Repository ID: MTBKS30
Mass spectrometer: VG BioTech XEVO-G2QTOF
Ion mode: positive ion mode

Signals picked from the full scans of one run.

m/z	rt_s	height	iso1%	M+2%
573.413	722	5.8e2	-	-
684.560	722	5.3e2	26	-
354.412	722	5.3e2	-	-
171.150	722	5.3e2	-	-
349.179	722	4.9e2	-	-
926.610	722	3.6e2	-	-
367.179	722	3.2e2	-	-
289.141	722	6.9e2	-	-
882.596	722	5.1e2	-	-
130.161	722	4.3e2	-	-
236.144	722	3.2e2	-	-
552.490	722	3.3e2	-	-
529.387	722	5.9e2	-	-
526.324	723	4.1e2	-	-
226.181	723	3.6e2	-	-
363.152	723	3.1e2	-	-
242.286	723	3.7e2	-	-
526.311	723	3.1e2	-	-
349.175	723	5.2e2	-	-
225.169	723	3.4e2	-	-
254.155	723	3.0e2	-	-
684.566	723	3.5e2	-	-
794.558	723	3.4e2	-	-
504.805	723	3.2e2	-	-
485.368	723	4.8e2	-	-
596.501	723	3.2e2	-	-
838.573	724	4.6e2	-	-
335.193	724	3.4e2	-	-
207.159	724	3.0e2	-	-
706.497	724	5.1e2	-	-
171.146	724	4.6e2	-	-
365.167	724	3.9e2	-	-
153.138	724	5.8e2	-	-
171.153	724	3.2e2	-	-
573.415	724	6.0e2	-	-
104.106	724	5.4e2	-	-
925.643	724	3.9e2	-	-
526.317	724	3.8e2	-	-
749.536	724	4.1e2	-	-
242.283	724	3.3e2	-	-
793.563	725	3.5e2	-	-
236.962	725	3.5e2	-	-
354.413	725	4.4e2	-	-
158.116	725	3.9e2	-	-
363.153	725	3.4e2	-	-
349.180	725	5.1e2	-	-
881.583	725	3.6e2	-	-
705.489	725	7.0e2	-	-
793.551	725	5.7e2	-	-
525.226	725	4.1e2	-	-
170.097	725	3.1e2	-	-
705.500	725	6.0e2	-	-
335.198	725	4.5e2	-	-
837.583	725	4.1e2	-	-
881.605	725	6.0e2	-	-
367.191	725	4.0e2	-	-
124.089	725	3.7e2	-	-
617.437	725	5.9e2	34	-
525.222	726	3.6e2	-	-
207.159	726	3.1e2	-	-
351.189	726	3.8e2	-	-
365.174	726	3.1e2	-	-
485.365	726	4.1e2	-	-
365.164	726	3.4e2	-	-
525.229	726	5.0e2	30	-
837.571	726	4.7e2	-	-
466.343	726	4.6e2	-	-
793.527	726	3.4e2	-	-
234.963	726	4.0e2	-	-
529.394	726	3.5e2	-	-
128.104	726	4.3e2	-	-
171.149	726	5.4e2	-	-
925.604	726	3.1e2	-	-
354.408	727	5.9e2	-	-
441.333	727	3.0e2	-	-
427.376	727	7.0e2	33	-
242.286	727	3.2e2	-	-
466.339	727	3.1e2	-	-
225.167	727	3.7e2	-	-
236.963	727	4.8e2	-	-
207.159	727	3.7e2	-	-
749.525	727	3.4e2	-	-
236.968	727	4.0e2	-	-
182.191	728	3.2e2	-	-
335.193	728	3.7e2	-	-
254.157	728	3.6e2	-	-
124.087	728	5.2e2	-	-
231.098	728	3.1e2	-	-
367.190	728	3.3e2	-	-
466.339	728	4.9e2	-	-
335.199	728	5.5e2	-	-
525.227	728	4.2e2	-	-
254.152	729	3.4e2	-	-
124.089	729	3.1e2	-	-
427.376	729	6.6e2	-	-
338.339	729	3.6e2	-	-
236.141	729	3.3e2	-	-
128.105	729	6.2e2	-	-
233.078	729	3.1e2	-	-
236.957	730	3.3e2	-	-
112.087	730	6.1e2	-	-
289.137	730	3.8e2	-	-
367.187	730	3.7e2	-	-
351.191	730	4.2e2	-	-
225.166	730	3.1e2	-	-
112.084	731	3.9e2	-	-
338.345	731	3.1e2	-	-
289.143	731	6.3e2	-	-
236.139	731	3.3e2	-	-
815.515	732	4.9e2	-	-
537.354	732	4.9e2	-	-
354.415	732	4.4e2	-	-
465.338	732	7.1e2	-	-
351.190	732	4.1e2	-	-
427.374	732	4.0e2	-	-
789.486	732	3.1e2	-	-
367.187	732	3.9e2	-	-
349.175	732	3.7e2	-	-
354.410	732	4.0e2	-	-
381.169	732	3.8e2	-	-
153.139	732	4.4e2	-	-
234.966	733	4.8e2	-	-
525.222	733	3.5e2	-	-
349.180	733	3.7e2	-	-
351.194	733	3.7e2	-	-
240.158	733	3.3e2	-	-
236.144	733	3.1e2	-	-
815.507	733	6.2e2	-	-
525.228	734	5.2e2	-	-
236.959	734	3.6e2	-	-
225.168	734	3.5e2	-	-
234.963	734	5.9e2	-	-
112.087	734	4.5e2	-	-
367.186	735	3.5e2	-	-
202.179	735	3.1e2	-	-
365.168	735	3.5e2	-	-
158.117	735	3.9e2	-	-
335.204	735	4.5e2	-	-
202.182	735	3.2e2	-	-
236.143	735	3.3e2	-	-
289.140	736	7.5e2	-	-
335.198	736	6.4e2	-	-
815.503	736	4.2e2	-	-
236.964	736	5.3e2	-	-
234.963	736	4.4e2	-	-
182.190	736	3.2e2	-	-
351.194	736	4.1e2	-	-
349.177	736	6.4e2	-	-
525.225	737	4.6e2	-	-
225.170	737	3.6e2	-	-
335.191	737	4.0e2	-	-
236.143	737	3.1e2	-	-
351.187	737	3.3e2	-	-
202.182	737	3.0e2	-	-
365.175	738	3.2e2	-	-
234.964	738	6.0e2	-	-
354.410	738	4.9e2	-	-
236.965	739	5.5e2	-	-
171.153	739	4.4e2	-	-
354.405	739	4.6e2	-	-
367.186	739	3.8e2	-	-
236.142	739	3.1e2	-	-
525.228	739	4.1e2	-	-
351.191	739	4.0e2	-	-
207.158	739	3.2e2	-	-
365.173	740	3.5e2	-	-
158.118	740	4.1e2	-	-
349.174	740	3.7e2	-	-
367.181	740	3.6e2	-	-
351.187	740	3.9e2	-	-
143.124	740	3.5e2	-	-
240.157	740	3.0e2	-	-
289.142	740	7.0e2	-	-
349.181	741	3.5e2	-	-
182.191	741	4.3e2	-	-
153.138	741	6.4e2	-	-
525.219	742	3.1e2	44	-
234.966	742	4.6e2	-	-
242.284	742	3.1e2	-	-
225.165	742	3.1e2	-	-
245.118	742	8.2e2	-	-
124.087	742	4.6e2	-	-
234.963	742	5.0e2	-	-
347.185	742	3.2e2	-	-
153.140	743	4.6e2	-	-
335.201	743	4.4e2	-	-
525.223	743	4.0e2	-	-
225.169	743	3.8e2	-	-
351.195	743	3.5e2	-	-
236.142	743	3.2e2	-	-
158.117	744	3.7e2	-	-
153.137	744	6.6e2	-	-
354.405	744	3.4e2	-	-
234.964	744	5.2e2	-	-
335.194	744	3.5e2	-	-
226.177	744	3.2e2	-	-
335.201	745	3.3e2	-	-
231.100	745	3.6e2	-	-
207.159	745	3.5e2	-	-
135.080	745	3.1e2	-	-
234.961	745	6.2e2	-	-
158.118	746	3.8e2	-	-
365.167	746	3.7e2	-	-
351.194	746	3.7e2	-	-
525.228	746	4.7e2	-	-
254.156	746	3.4e2	-	-
335.196	746	4.4e2	-	-
236.145	746	3.2e2	-	-
225.166	746	3.1e2	-	-
231.097	746	3.2e2	-	-
104.107	747	8.1e2	-	-
128.106	747	7.1e2	-	-
366.375	747	4.7e2	-	-
335.201	747	3.6e2	-	-
354.409	747	4.3e2	-	-
225.168	747	3.4e2	-	-
538.166	747	3.3e2	-	-
536.169	747	7.2e2	-	-
558.092	748	7.0e2	-	-
366.371	748	4.6e2	-	-
349.176	748	4.9e2	-	-
240.159	749	3.4e2	-	-
537.156	749	3.1e2	-	-
354.414	749	5.2e2	-	-
537.174	749	3.7e2	-	-
130.159	749	7.1e2	-	-
559.108	749	3.1e2	-	-
354.401	750	3.2e2	-	-
153.136	750	6.3e2	-	-
225.165	750	4.3e2	-	-
536.177	750	3.8e2	-	-
234.962	751	5.3e2	-	-
559.088	751	4.6e2	-	-
559.098	751	6.1e2	-	-
242.287	751	4.1e2	-	-
525.226	751	3.7e2	-	-
236.146	751	3.2e2	-	-
365.156	751	3.3e2	-	-
363.162	751	3.1e2	-	-
153.137	751	6.1e2	-	-
536.167	751	5.1e2	-	-
254.153	751	3.5e2	-	-
349.177	751	4.6e2	-	-
365.175	752	4.0e2	-	-
351.192	752	4.0e2	-	-
558.095	752	5.4e2	-	-
158.115	752	3.1e2	-	-
354.409	752	4.3e2	-	-
559.083	752	3.5e2	-	-
170.094	752	3.4e2	-	-
130.156	752	4.0e2	-	-
536.173	752	3.1e2	-	-
367.187	752	3.5e2	-	-
335.198	753	4.9e2	-	-
536.164	753	4.6e2	-	-
349.175	753	4.1e2	19	29
558.104	753	3.6e2	-	-
367.193	753	3.2e2	-	-
525.222	753	4.8e2	-	-
158.119	753	3.5e2	-	-
242.283	753	3.3e2	-	-
557.100	754	7.5e2	36	45
335.195	754	3.6e2	-	-
289.145	754	4.9e2	-	-
225.165	754	3.1e2	-	-
207.159	754	3.1e2	-	-
171.149	754	6.2e2	-	-
354.409	754	3.6e2	-	-
130.158	755	8.6e2	15	-
254.155	755	4.3e2	-	-
536.164	755	3.1e2	-	-
200.163	755	3.0e2	-	-
365.167	755	3.4e2	-	-
136.019	755	3.0e2	-	-
349.179	755	4.9e2	-	-
236.963	755	4.7e2	-	-
557.082	755	4.5e2	-	-
367.182	755	3.8e2	-	-
233.082	755	3.8e2	-	-
236.144	756	4.2e2	-	-
351.193	756	4.7e2	-	-
202.178	756	5.0e2	-	-
557.097	756	5.0e2	-	-
289.136	756	5.5e2	-	-
234.962	756	5.1e2	-	-
112.087	757	8.4e2	-	-
226.179	757	3.2e2	-	-
335.203	757	3.2e2	-	-
236.962	757	6.6e2	-	-
365.170	757	4.0e2	-	-
202.179	757	3.4e2	-	-
111.092	758	3.1e2	-	-
289.144	758	6.7e2	-	-
367.190	758	3.1e2	-	-
182.191	758	4.2e2	-	-
171.148	758	5.6e2	-	-
225.167	758	5.2e2	-	-
254.152	758	4.0e2	-	-
236.964	759	5.1e2	-	-
349.177	759	3.7e2	-	-
233.077	759	3.4e2	-	-
234.963	759	5.6e2	-	-
231.098	759	3.0e2	-	-
349.181	760	4.6e2	-	-
349.172	760	3.2e2	-	-
289.141	760	7.7e2	-	-
124.088	760	3.6e2	-	-
202.177	760	3.1e2	-	-
254.155	761	4.6e2	-	-
225.162	761	3.2e2	-	-
234.964	761	4.4e2	-	-
236.964	762	5.8e2	-	-
335.198	762	4.9e2	-	-
525.219	762	3.5e2	-	-
525.226	762	4.3e2	-	-
525.237	764	3.4e2	-	-
363.156	764	3.1e2	-	-
112.088	764	5.3e2	-	-
349.178	764	6.3e2	-	-
234.968	765	4.4e2	-	-
153.139	765	3.1e2	-	-
525.226	765	4.6e2	-	-
112.086	765	4.9e2	-	-
234.962	765	5.0e2	-	-
351.189	765	3.4e2	-	-
124.087	766	6.0e2	-	-
236.963	766	5.4e2	-	-
525.233	766	4.1e2	-	-
251.185	766	3.1e2	-	-
286.908	766	4.6e2	-	-
169.044	766	4.0e2	-	-
453.213	766	8.6e2	24	-
284.910	766	8.1e2	-	-
153.033	766	6.2e2	-	-
392.040	766	5.6e2	-	-
525.222	766	5.3e2	-	-
365.157	766	5.2e2	-	-
382.924	766	4.7e2	-	-
190.975	766	3.8e2	-	-
135.078	766	3.8e2	-	-
250.131	766	3.7e2	-	-
121.064	767	7.6e2	-	-
411.104	767	7.0e2	-	-
125.972	767	6.2e2	-	-
335.074	767	5.5e2	-	-
94.546	767	5.0e2	-	-
179.996	767	4.6e2	-	-
116.071	767	3.7e2	-	-
172.985	767	3.5e2	-	-
954.629	767	3.5e2	-	-
425.151	767	3.4e2	-	-
485.106	767	7.6e2	-	-
138.056	767	6.4e2	-	-
181.990	767	5.9e2	-	-
752.504	767	4.8e2	-	-
337.087	767	4.7e2	-	-
180.004	767	4.5e2	-	-
88.075	767	3.9e2	-	-
959.577	767	3.8e2	59	-
409.178	767	3.8e2	-	-
393.057	767	3.7e2	-	-
136.066	767	3.3e2	-	-
176.011	767	6.8e2	-	-
343.918	767	5.5e2	-	-
976.576	767	4.4e2	-	-
449.117	767	3.6e2	-	-
613.487	767	7.1e2	-	-
127.038	767	6.7e2	-	-
85.029	767	4.6e2	-	-
438.047	767	4.6e2	-	-
249.122	767	4.0e2	-	-
136.061	767	3.4e2	-	-
220.538	767	7.6e2	-	-
279.000	767	3.9e2	-	-
399.043	767	7.3e2	-	-
160.025	767	6.6e2	-	-
498.265	767	6.1e2	-	-
203.563	767	6.0e2	32	-
341.900	767	5.0e2	-	-
152.040	767	4.8e2	-	-
181.986	767	4.6e2	-	-
355.938	767	4.6e2	-	-
176.970	767	3.6e2	-	-
251.138	767	6.9e2	-	-
343.925	767	5.7e2	33	-
498.253	767	5.7e2	43	-
278.014	767	3.9e2	-	-
225.197	767	3.7e2	-	-
200.025	767	6.8e2	-	-
147.076	767	5.1e2	-	-
236.991	767	4.8e2	-	-
332.913	767	4.2e2	-	-
218.982	767	4.0e2	-	-
137.964	767	6.0e2	-	-
152.037	767	5.2e2	-	-
127.967	767	3.9e2	-	-
202.996	767	3.4e2	-	-
153.957	767	3.0e2	-	-
190.979	768	6.0e2	-	-
289.888	768	3.6e2	-	-
